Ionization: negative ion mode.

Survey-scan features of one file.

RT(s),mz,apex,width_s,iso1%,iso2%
441,151.062,3.2e5,18,-,-
441,130.999,1.8e5,21,-,-
441,191.010,9.0e4,28,-,-
441,129.024,6.3e4,13,-,-
442,390.037,4.4e5,15,-,-
442,345.028,3.4e5,15,13,-
442,384.051,2.6e5,35,-,-
442,379.034,1.9e5,16,14,-
442,374.055,1.5e5,11,18,-
442,344.032,8.9e4,17,-,-
442,373.023,8.4e4,15,-,-
442,393.038,5.7e4,9,-,-
442,396.085,4.1e4,18,-,-
442,294.994,1.1e5,18,-,-
442,191.028,9.3e4,12,-,-
442,113.996,6.3e4,12,-,-
442,191.089,4.4e4,10,-,-
442,409.065,4.0e4,10,-,-
444,289.021,2.2e5,16,15,-
444,228.999,1.9e5,12,-,-
444,155.002,1.7e5,96,-,-
444,190.950,6.6e4,10,-,-
444,129.015,6.2e4,15,-,-
444,418.068,6.0e4,19,-,-
444,128.981,5.1e4,21,-,-
444,294.983,4.3e4,4,-,-
444,102.028,3.9e4,17,-,-
445,189.091,1.9e5,10,-,-
445,425.064,1.9e5,18,-,-
445,305.052,1.4e5,26,-,-
445,141.019,9.1e4,27,-,-
445,126.905,7.6e4,14,-,-
445,385.052,7.0e4,14,-,-
445,112.004,4.0e4,10,-,-
447,228.052,9.4e4,15,-,-
447,193.024,2.2e5,53,-,-
447,404.053,1.5e5,24,-,-
447,869.116,1.0e5,21,-,-
447,637.071,8.0e4,24,32,-
447,186.087,6.9e4,10,-,-
447,463.080,6.0e4,15,-,-
447,451.091,5.5e4,30,-,-
448,71.014,3.9e5,15,-,-
448,453.089,3.8e5,23,-,-
448,460.078,3.0e5,20,-,-
448,205.036,2.1e5,26,-,-
448,392.048,7.9e4,21,-,-
448,477.070,7.8e4,20,-,-
448,157.051,5.9e4,33,-,-
448,193.036,5.0e4,18,-,-
448,180.990,4.6e4,7,-,-
448,159.015,4.5e4,19,-,-
448,191.033,4.3e4,6,-,-
450,433.080,4.0e5,21,17,-
450,265.057,2.8e5,20,-,-
450,187.098,6.5e4,14,-,-
450,125.025,5.9e4,39,-,-
451,784.156,1.2e5,18,38,-
451,260.054,1.1e5,14,-,-
451,287.059,1.0e5,23,-,-
451,432.084,8.7e4,17,-,-
451,145.020,6.3e4,10,-,-
451,191.090,5.2e4,18,-,-
451,142.051,4.9e4,29,-,-
451,129.059,4.3e4,15,-,-
451,443.014,4.0e4,45,-,-
451,475.072,3.9e4,26,-,-
453,479.086,5.2e5,25,19,6
453,487.095,1.9e5,26,21,-
453,243.051,1.6e5,24,7,-
453,247.046,1.2e5,45,-,-
453,471.100,1.1e5,21,-,-
453,449.075,8.8e4,27,-,-
453,530.120,8.4e4,15,-,-
453,478.102,7.4e4,18,18,-
453,532.120,7.0e4,15,-,-
453,348.030,4.7e4,30,-,-
453,425.095,4.2e4,17,-,-
453,228.994,4.2e4,17,-,-
453,460.092,3.9e4,21,-,-
453,141.020,1.4e5,23,-,-
453,113.024,1.4e5,38,-,-
454,531.117,3.2e5,16,-,-
454,215.020,1.7e5,17,-,-
454,478.088,1.4e5,21,-,-
454,303.037,1.4e5,21,-,-
454,376.079,1.1e5,12,19,-
454,505.105,7.4e4,27,-,-
454,183.030,5.9e4,17,-,-
454,446.076,4.9e4,6,-,-
454,278.041,4.6e4,11,-,-
454,109.041,4.5e4,18,-,-
456,475.090,2.1e5,20,-,-
456,259.046,1.8e5,27,-,-
456,226.997,1.3e5,30,-,-
456,153.020,9.7e4,29,-,-
456,107.024,6.2e4,15,-,-
456,171.103,5.5e4,35,-,-
456,145.060,5.5e4,18,-,-
457,469.084,1.2e5,30,-,-
